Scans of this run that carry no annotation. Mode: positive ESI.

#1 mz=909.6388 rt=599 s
-----
	163.106,100
	219.175,98
	221.154,115
	226.099,100
	226.951,189
	243.135,106
	285.243,310
	293.255,97
	336.254,149
	347.093,208
	347.248,97
	358.217,113
	405.135,127
	430.915,149
	469.277,280
	470.279,129
	506.421,100
	519.297,97
	521.298,93
	565.474,113
	586.472,95
	618.541,110
	631.326,999
	632.335,562
	633.342,104
	633.453,93
	634.317,121
	681.342,693
	682.346,236
	728.519,95
	747.506,483
	809.486,98
	841.866,93
	879.874,93
	906.582,123
	907.527,146
-----

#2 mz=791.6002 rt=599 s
-----
	91.038,341
	131.090,406
	149.099,374
	171.122,390
	187.151,406
	211.012,382
	226.953,560
	229.216,349
	239.236,357
	291.129,374
	313.271,894
	315.230,495
	346.237,357
	362.918,366
	367.199,398
	373.233,349
	392.431,471
	469.263,414
	471.221,357
	491.266,569
	497.308,999
	498.306,999
	503.180,382
	507.367,357
	514.203,479
	517.275,666
	518.281,463
	524.807,422
	535.299,633
	543.290,414
	544.298,439
	551.366,390
	590.522,398
	608.560,382
	644.302,357
	789.525,788
-----

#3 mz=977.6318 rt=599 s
-----
	149.090,70
	163.124,68
	226.949,108
	247.239,73
	264.091,71
	280.902,86
	289.210,71
	294.941,81
	299.080,78
	343.232,65
	353.132,75
	372.123,71
	410.266,81
	426.391,132
	442.358,67
	469.309,86
	497.311,83
	498.890,94
	507.134,68
	548.254,91
	631.333,119
	645.303,75
	680.478,78
	681.340,205
	682.920,68
	771.488,71
	791.330,83
	839.547,67
	844.464,110
	909.555,999
	910.557,559
	911.560,130
	912.564,89
	973.611,70
	975.744,135
	977.623,98
-----

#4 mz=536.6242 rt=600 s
-----
	212.208,538
	226.947,661
	239.174,553
	245.191,553
	263.235,722
	265.959,722
	283.285,584
	284.294,646
	287.113,538
	301.138,784
	318.787,553
	326.361,553
	340.102,615
	369.207,738
	381.187,630
	434.218,707
	435.241,523
	437.242,630
	439.258,999
	453.108,661
	453.790,676
	470.461,569
	471.817,692
	492.541,569
	495.296,599
	496.299,707
	508.281,584
	533.340,768
	533.500,584
	533.853,722
-----

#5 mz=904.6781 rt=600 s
-----
	161.097,120
	174.134,110
	202.991,118
	211.209,118
	214.254,120
	226.953,178
	285.238,186
	286.246,136
	301.207,118
	333.176,115
	335.260,303
	335.312,123
	345.104,128
	347.102,186
	362.919,146
	370.145,115
	371.217,118
	465.398,110
	535.428,112
	545.453,191
	562.963,186
	563.469,296
	631.328,999
	633.368,128
	681.344,555
	682.350,146
	683.451,112
	703.853,115
	704.366,110
	736.211,110
	747.502,363
	770.844,131
	815.516,178
	868.466,136
	900.705,112
	902.681,118
-----

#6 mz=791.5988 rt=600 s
-----
	135.015,505
	199.161,628
	226.950,886
	227.175,572
	228.142,505
	233.165,595
	252.881,505
	257.242,538
	270.121,505
	302.362,538
	307.226,471
	314.294,561
	315.156,471
	317.202,842
	320.869,516
	333.252,572
	343.232,538
	362.921,482
	369.242,550
	372.192,471
	376.037,516
	399.204,471
	429.194,561
	491.251,842
	497.305,999
	498.315,785
	517.264,651
	535.285,494
	536.288,774
	543.293,640
	588.898,482
	602.551,482
	611.480,628
	776.431,538
	788.717,538
	789.523,954
-----

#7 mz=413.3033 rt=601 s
-----
	107.085,377
	109.100,479
	147.846,408
	158.965,438
	189.011,296
	203.084,520
	203.175,357
	207.220,510
	213.093,448
	236.207,408
	245.057,357
	271.152,428
	301.137,662
	323.165,428
	349.182,479
	350.247,377
	352.223,418
	371.152,999
	410.466,652
	411.188,265
	411.232,326
	411.278,408
	411.470,357
-----

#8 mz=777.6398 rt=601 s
-----
	129.994,491
	184.893,342
	201.042,438
	201.126,429
	206.081,491
	216.043,377
	226.947,464
	247.145,350
	265.247,324
	309.144,359
	353.244,421
	361.229,429
	362.926,368
	373.195,359
	391.274,412
	413.262,999
	430.919,368
	439.266,342
	453.206,359
	454.253,403
	469.279,342
	483.284,359
	499.241,386
	518.857,447
	530.269,394
	569.328,447
	586.554,342
	597.506,394
	637.345,403
	642.374,368
	653.389,377
	697.995,394
	734.446,394
	734.581,342
	749.461,333
	773.480,394
-----

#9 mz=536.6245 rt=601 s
-----
	129.992,229
	144.081,192
	181.945,192
	198.216,159
	202.942,137
	214.070,133
	226.956,141
	265.956,137
	267.098,144
	270.311,155
	271.326,196
	277.252,137
	280.162,159
	282.321,148
	284.292,244
	285.301,155
	297.081,163
	336.920,137
	362.929,170
	422.177,141
	425.200,137
	433.194,281
	435.272,159
	447.294,163
	457.371,137
	467.250,192
	471.078,189
	474.401,133
	495.297,999
	496.227,170
	496.304,555
	497.296,170
	519.514,133
	533.550,137
	534.374,318
	534.587,178
-----

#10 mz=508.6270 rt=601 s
-----
	145.098,621
	172.115,651
	196.134,909
	240.027,651
	246.867,590
	254.282,999
	256.291,651
	282.334,666
	284.331,590
	305.978,606
	367.317,621
	373.460,621
	430.382,621
	439.175,575
	439.304,666
	441.296,575
	450.448,742
	460.227,530
	465.012,530
	471.105,424
	475.285,606
	488.297,651
	490.283,575
	497.305,606
	505.332,394
	505.445,545
	505.525,454
-----

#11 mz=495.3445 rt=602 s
-----
	153.994,142
	158.962,150
	184.885,182
	188.105,239
	195.096,162
	223.025,162
	226.951,999
	227.055,186
	233.195,154
	257.101,162
	270.307,178
	296.882,239
	300.079,190
	361.334,178
	361.929,150
	375.790,146
	395.175,178
	413.277,125
	413.311,174
	414.269,182
	441.404,146
	452.342,166
	455.326,194
	477.353,154
	477.396,166
	491.455,142
	492.347,202
	493.190,174
	493.314,170
	493.323,182
	493.416,198
	493.482,146
-----

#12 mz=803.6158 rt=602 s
-----
	151.147,55
	158.965,70
	189.024,90
	197.086,67
	226.947,108
	239.235,64
	250.183,63
	261.910,58
	299.166,59
	300.289,59
	301.144,64
	303.186,67
	313.230,60
	314.277,64
	317.208,64
	323.194,78
	328.236,55
	333.216,60
	362.940,64
	413.264,999
	414.268,384
	458.363,55
	476.332,57
	495.305,58
	497.305,96
	498.305,57
	579.325,60
	589.285,74
	625.380,75
	639.417,83
	640.383,60
	641.411,75
	681.413,155
	712.432,71
	739.594,55
	761.484,67
-----

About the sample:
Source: Cyanobacteria
Instrument: maXis
Preparation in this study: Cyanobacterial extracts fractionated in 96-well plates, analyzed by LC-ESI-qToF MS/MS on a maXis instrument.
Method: LC-ESI-qToF MS/MS, maXis
Data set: Cyanobacteria
MassIVE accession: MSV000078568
